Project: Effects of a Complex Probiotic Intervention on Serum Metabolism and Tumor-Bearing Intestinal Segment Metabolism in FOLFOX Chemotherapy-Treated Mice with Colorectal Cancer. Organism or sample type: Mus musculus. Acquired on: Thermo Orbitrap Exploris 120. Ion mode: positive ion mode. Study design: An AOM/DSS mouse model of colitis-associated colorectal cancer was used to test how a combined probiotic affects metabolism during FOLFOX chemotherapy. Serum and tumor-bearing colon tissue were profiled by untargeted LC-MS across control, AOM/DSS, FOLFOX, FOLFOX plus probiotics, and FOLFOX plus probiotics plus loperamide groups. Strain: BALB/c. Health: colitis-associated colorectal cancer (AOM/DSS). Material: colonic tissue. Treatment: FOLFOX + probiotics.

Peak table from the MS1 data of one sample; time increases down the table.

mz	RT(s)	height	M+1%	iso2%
999.638	115	1.3e6	-	-
438.321	115	1.3e6	-	-
764.421	115	1.2e6	-	-
560.154	115	9.1e5	-	-
505.203	115	8.9e5	-	-
302.207	115	7.6e5	-	-
786.401	115	7.2e5	64	-
770.371	115	5.2e5	-	-
314.232	115	4.2e5	-	-
124.337	115	4.1e5	-	-
211.039	115	2.9e5	-	-
554.392	116	3.2e6	28	-
989.650	116	1.6e6	70	-
124.086	116	1.3e6	-	-
772.385	116	9.6e5	-	-
705.443	116	8.2e5	-	-
532.375	116	8.0e5	-	-
574.317	116	7.0e5	-	-
124.210	116	6.8e5	-	-
341.305	116	6.3e5	-	-
622.431	116	6.2e5	-	-
83.379	116	6.0e5	-	-
563.243	116	4.7e5	-	-
119.035	116	3.4e5	-	-
502.291	116	2.9e6	25	-
530.358	116	2.6e6	29	-
959.607	116	2.4e6	-	-
546.331	116	2.2e6	-	-
430.352	116	1.7e6	-	-
392.185	116	1.0e6	-	-
532.280	116	9.9e5	-	-
312.216	116	8.6e5	-	-
332.096	116	8.4e5	-	-
295.165	116	7.6e5	-	-
83.155	116	4.5e5	-	-
762.595	116	3.7e5	-	-
267.134	117	2.6e6	-	-
492.308	117	2.1e6	30	-
949.622	117	1.7e6	46	-
935.604	117	1.4e6	48	-
535.215	117	7.0e5	-	-
120.102	118	2.6e6	-	-
285.083	118	2.2e6	12	-
485.235	118	2.0e6	-	-
170.117	118	2.0e6	-	-
933.591	118	1.7e6	60	-
188.128	118	1.6e6	-	-
377.145	118	1.3e6	-	-
746.374	118	1.2e6	-	-
153.041	118	1.2e6	-	-
314.146	118	1.1e6	-	-
380.131	118	1.1e6	-	-
137.040	118	7.0e5	-	-
370.258	118	6.3e5	-	-
500.274	118	6.2e5	-	-
452.127	118	6.0e5	-	-
327.141	118	5.8e5	-	-
788.613	118	5.4e5	-	-
658.412	118	5.2e5	-	-
362.207	118	4.4e5	-	-
116.107	118	4.3e5	-	-
130.159	118	4.2e5	-	-
808.585	118	4.1e5	-	-
492.249	118	2.6e6	23	-
520.316	118	2.3e6	26	-
907.577	118	2.0e6	49	-
734.410	118	1.5e6	36	25
490.291	118	1.3e6	-	-
508.412	118	1.2e6	-	-
919.614	118	1.1e6	-	-
436.282	118	1.1e6	-	-
336.101	118	1.0e6	-	-
744.356	118	7.0e5	-	-
516.248	118	6.4e5	-	-
210.110	118	5.7e5	-	-
313.274	118	5.5e5	-	-
358.259	118	3.4e5	-	-
371.182	118	3.1e5	-	-
680.424	118	3.0e5	-	-
323.039	118	2.6e5	-	-
452.277	119	2.9e6	29	-
488.311	119	1.7e6	29	-
310.201	119	1.6e6	-	-
171.055	119	1.5e6	11	-
584.371	119	1.3e6	38	23
124.039	119	1.1e6	-	-
504.285	119	9.6e5	-	-
248.168	119	8.6e5	-	-
404.143	119	5.2e5	-	-
402.206	119	5.2e5	-	-
490.327	119	3.7e5	-	-
382.147	119	3.5e5	-	-
167.081	119	3.3e5	-	-
288.217	120	2.6e6	16	-
402.321	120	1.0e6	-	-
174.102	120	5.0e5	-	-
292.053	120	4.7e5	-	-
452.312	120	4.0e5	-	-
292.092	120	3.9e5	-	-
296.127	120	3.6e5	-	-
169.061	120	3.0e5	-	-
199.108	120	3.0e5	-	-
486.294	120	2.9e5	-	-
470.164	120	2.9e5	-	-
100.039	120	2.6e5	-	-
462.296	120	1.7e6	-	-
294.090	120	1.1e6	-	-
156.132	120	7.4e5	-	-
110.071	120	6.1e5	-	-
289.150	120	6.0e5	-	-
708.394	120	5.8e5	-	-
357.117	120	4.2e5	-	-
357.188	120	3.3e5	-	-
454.328	121	2.5e6	26	-
127.098	121	2.2e6	-	-
118.032	121	9.6e5	-	-
128.143	121	8.9e5	-	-
478.269	121	7.9e5	-	-
282.112	121	4.9e5	-	-
426.261	121	4.4e5	-	-
410.290	121	3.3e5	-	-
125.071	121	3.2e5	-	-
198.062	122	1.6e6	-	-
70.029	122	1.1e6	-	-
392.022	122	5.1e5	-	-
172.083	122	4.1e5	-	-
199.999	122	4.0e5	-	-
376.047	122	3.4e5	-	-
200.996	122	2.5e5	-	-
368.154	122	2.5e5	-	-
286.201	123	9.9e5	17	-
258.108	123	9.0e5	-	-
302.207	123	8.0e5	-	-
526.189	123	2.6e5	-	-
332.218	124	5.2e5	-	-
374.290	124	4.5e5	-	-
184.144	124	4.0e5	-	-
540.366	124	1.4e6	32	-
166.086	124	1.4e6	-	-
97.076	124	6.1e5	-	-
382.259	124	3.1e5	-	-
100.112	124	2.7e5	-	-
288.192	125	2.9e6	15	-
273.048	125	2.3e6	9	-
257.074	125	1.4e6	8	-
344.243	125	1.1e6	-	-
88.087	125	5.3e5	-	-
310.174	125	5.1e5	-	-
326.148	125	4.8e5	-	-
280.069	125	4.7e5	-	-
138.091	125	4.5e5	-	-
149.071	125	3.6e5	-	-
113.071	125	3.5e5	-	-
264.095	125	3.4e5	-	-
103.050	125	2.7e5	-	-
235.066	125	2.5e5	-	-
242.114	125	2.4e5	-	-
274.201	126	3.1e6	13	-
281.150	126	2.5e6	17	-
393.225	126	1.7e6	24	-
426.322	126	1.5e6	24	-
99.092	126	1.1e6	-	-
449.128	126	1.1e6	26	-
409.199	126	8.1e5	-	-
335.222	126	7.5e5	28	-
295.074	126	5.2e5	-	-
426.285	126	4.7e5	-	-
317.211	126	4.6e5	28	-
121.065	126	4.5e5	-	-
457.204	126	4.2e5	-	-
146.092	126	4.1e5	-	-
276.134	126	4.1e5	-	-
372.275	126	3.6e5	-	-
335.120	126	3.5e5	-	-
332.070	126	3.4e5	-	-
177.066	126	3.1e5	-	-
486.379	126	3.1e5	-	-
123.055	126	2.5e5	-	-
108.055	126	2.9e6	6	-
512.335	126	1.3e6	25	-
331.015	126	1.3e6	14	-
315.041	126	8.9e5	24	-
316.309	126	8.1e5	48	-
129.066	126	5.7e5	-	-
342.238	126	4.6e5	-	-
298.114	126	4.4e5	-	-
306.145	126	3.9e5	-	-
370.259	126	2.7e5	-	-
166.073	126	2.7e5	-	-
311.171	126	2.7e5	-	-
163.073	126	2.6e5	-	-
367.159	126	2.4e5	-	-
112.050	127	2.9e6	-	-
267.134	127	2.6e6	14	-
107.049	127	1.1e6	-	-
113.046	127	4.6e5	-	-
162.066	127	3.7e5	-	-
162.055	127	2.6e5	-	-
152.057	128	1.9e6	-	-
274.274	128	9.6e5	18	-
306.091	128	9.1e5	13	-
268.104	128	6.8e5	-	-
125.082	128	6.2e5	-	-
216.113	128	5.7e5	-	-
87.055	128	5.3e5	-	-
306.060	128	5.2e5	-	-
112.058	128	4.3e5	-	-
123.941	128	4.0e5	-	-
88.050	128	3.8e5	-	-
290.086	128	3.5e5	-	-
187.047	128	3.0e5	-	-
74.060	128	2.9e5	-	-
126.102	128	2.8e5	-	-
362.207	128	2.7e5	-	-
164.082	128	2.6e5	-	-
135.092	128	2.4e5	-	-
163.050	128	1.4e6	9	-
165.066	128	1.2e6	-	-
81.045	128	3.3e5	-	-
139.915	128	3.1e5	-	-
199.087	128	2.4e5	-	-
291.097	129	3.3e6	13	-
345.144	129	8.8e5	25	-
97.040	129	6.1e5	-	-
148.039	129	5.8e5	-	-
88.076	129	4.6e5	-	-
118.123	129	4.3e5	-	-
302.196	129	3.7e5	-	-
346.259	129	2.8e5	-	-
375.112	129	2.8e5	-	-
356.243	129	2.4e5	-	-
233.149	130	2.5e6	10	-
171.149	130	8.2e5	-	-
237.123	130	7.7e5	-	-
152.070	130	6.7e5	-	-
302.171	130	5.4e5	-	-
174.112	130	4.3e5	-	-
464.139	130	3.4e5	-	-
115.086	130	2.7e5	-	-
295.115	130	2.5e5	-	-
330.227	130	1.0e6	-	-
460.363	130	8.3e5	27	-
319.165	130	7.8e5	-	-
316.212	130	6.5e5	-	-
272.186	130	6.1e5	-	-
120.080	130	5.4e5	-	-
101.107	130	4.3e5	-	-
253.118	131	3.0e6	13	-
512.174	131	3.0e6	40	9
458.348	131	6.0e5	-	-
345.035	131	2.6e5	-	-
430.317	131	2.5e5	-	-
525.134	132	2.9e6	27	13
150.077	132	2.6e6	7	-
277.154	132	1.2e6	19	-
357.152	132	9.7e5	20	-
351.052	132	7.7e5	-	-
534.155	132	7.2e5	36	-
326.083	132	6.9e5	-	-
531.186	132	5.6e5	22	-
456.332	132	5.0e5	38	-
245.090	132	4.6e5	-	-
610.113	132	4.5e5	37	-
594.138	132	4.4e5	-	-
329.182	132	4.3e5	-	-
591.153	132	4.2e5	-	-
543.349	132	4.1e5	-	-
342.061	132	3.9e5	-	-
400.269	132	3.8e5	-	-
752.246	132	3.5e5	63	-
220.137	132	3.4e5	-	-
383.001	132	3.3e5	-	-
113.048	132	3.2e5	-	-
550.128	132	3.0e5	-	-
302.146	132	2.8e5	-	-
367.026	132	1.1e6	-	-
141.138	132	8.8e5	11	-
402.285	132	5.5e5	-	-
290.059	132	3.4e5	-	-
144.138	133	1.6e6	10	-
180.102	133	4.3e5	-	-
348.066	133	2.7e5	-	-
506.224	133	2.7e5	-	-
162.149	133	2.6e5	-	-
144.065	133	2.5e5	-	-
190.144	133	2.4e5	-	-
88.087	134	2.5e6	-	-
83.060	134	2.3e6	6	14
176.139	134	1.5e6	9	-
173.140	134	7.2e5	-	-
498.356	134	5.0e5	-	-
155.118	134	2.9e5	-	-
111.092	134	2.5e5	-	-
346.259	134	1.2e6	-	-
344.243	134	5.7e5	-	-
221.096	134	5.3e5	-	-
234.133	134	2.8e5	-	-
84.081	135	3.1e6	6	-
102.066	135	2.4e6	-	-
298.097	135	7.0e5	-	-
396.177	135	7.0e5	21	-
122.081	135	6.7e5	-	-
258.170	135	6.5e5	13	-
332.182	135	3.4e5	-	-
418.159	135	2.6e5	-	-
128.107	136	2.2e6	-	-
141.113	136	1.4e6	-	-
129.102	136	1.3e6	6	-
99.055	136	7.3e5	-	-
107.967	136	5.0e5	-	-
87.092	136	3.7e5	-	-
478.198	136	3.2e5	-	-
251.106	136	1.1e6	11	-
140.118	136	7.9e5	-	-
142.086	136	3.9e5	-	-
103.061	136	2.8e5	-	-
449.207	137	4.5e5	-	-
430.316	137	2.7e5	-	-
187.180	138	2.9e6	9	-
70.065	138	1.6e6	-	-
204.087	138	1.6e6	-	-
112.087	138	1.3e6	-	-
126.066	138	9.4e5	-	-
85.076	138	8.2e5	-	-
222.097	138	7.4e5	-	-
318.227	138	7.3e5	-	-
74.071	138	6.7e5	-	-
362.185	138	5.8e5	-	-
420.188	138	4.1e5	-	-
170.129	138	3.8e5	-	-
118.123	138	3.0e5	-	-
260.053	138	2.7e6	8	8
398.192	138	9.2e5	-	-
328.223	138	7.0e5	-	-
280.102	138	5.9e5	-	-
139.098	138	4.1e5	-	-
336.203	138	4.0e5	-	-
302.084	138	4.0e5	-	-
445.183	138	3.8e5	-	-
339.373	138	2.4e5	-	-
332.243	139	2.1e6	18	-
334.179	139	8.8e5	-	-
176.082	139	6.7e5	-	-
176.029	139	5.3e5	-	-
211.039	139	4.6e5	-	-
318.059	139	3.6e5	-	-
192.003	139	2.7e5	-	-
233.149	140	2.7e6	10	-
253.118	140	1.9e6	13	-
546.282	140	1.2e6	29	-
570.282	140	8.0e5	26	-
399.260	140	3.7e5	-	-
304.087	140	3.4e5	-	-
320.065	140	3.3e5	-	-
375.125	140	3.2e5	-	-
391.102	140	2.9e5	-	-
307.062	140	2.7e5	-	-
323.040	140	2.6e5	-	-
526.431	140	2.6e5	-	-
268.152	140	2.6e6	14	-
187.096	140	1.3e6	7	-
284.126	140	1.2e6	12	-
85.030	140	6.7e5	-	-
227.069	140	5.0e5	-	-
373.281	140	3.9e5	-	-
209.078	140	2.9e5	-	-
217.166	141	3.1e6	7	-
638.330	141	1.7e6	37	-
621.304	141	1.6e6	33	-
85.028	141	1.0e6	-	-
643.286	141	1.0e6	-	-
580.361	141	8.7e5	34	-
361.274	141	7.8e5	-	-
659.260	141	6.6e5	32	-
308.196	141	5.5e5	-	-
603.292	141	5.2e5	-	-
401.287	141	5.2e5	-	-
364.129	141	3.9e5	-	-
206.102	141	3.1e5	-	-
602.345	141	3.1e5	-	-
204.123	141	2.8e5	-	-
364.186	141	2.6e5	-	-
263.175	141	2.5e5	-	-
216.077	141	2.4e5	-	-
318.228	142	2.6e6	16	-
238.093	142	2.2e6	10	-
326.146	142	1.5e6	-	-
260.075	142	1.0e6	-	-
224.113	142	7.3e5	-	-
159.055	142	7.1e5	-	-
276.049	142	6.6e5	-	-
522.283	142	5.9e5	-	-
402.285	142	4.6e5	-	-
262.119	142	4.1e5	-	-
303.138	142	2.5e5	-	-
495.297	142	8.0e5	26	-
552.330	142	5.5e5	-	-
541.331	142	4.6e5	-	-
155.060	142	4.4e5	-	-
574.314	142	3.9e5	-	-
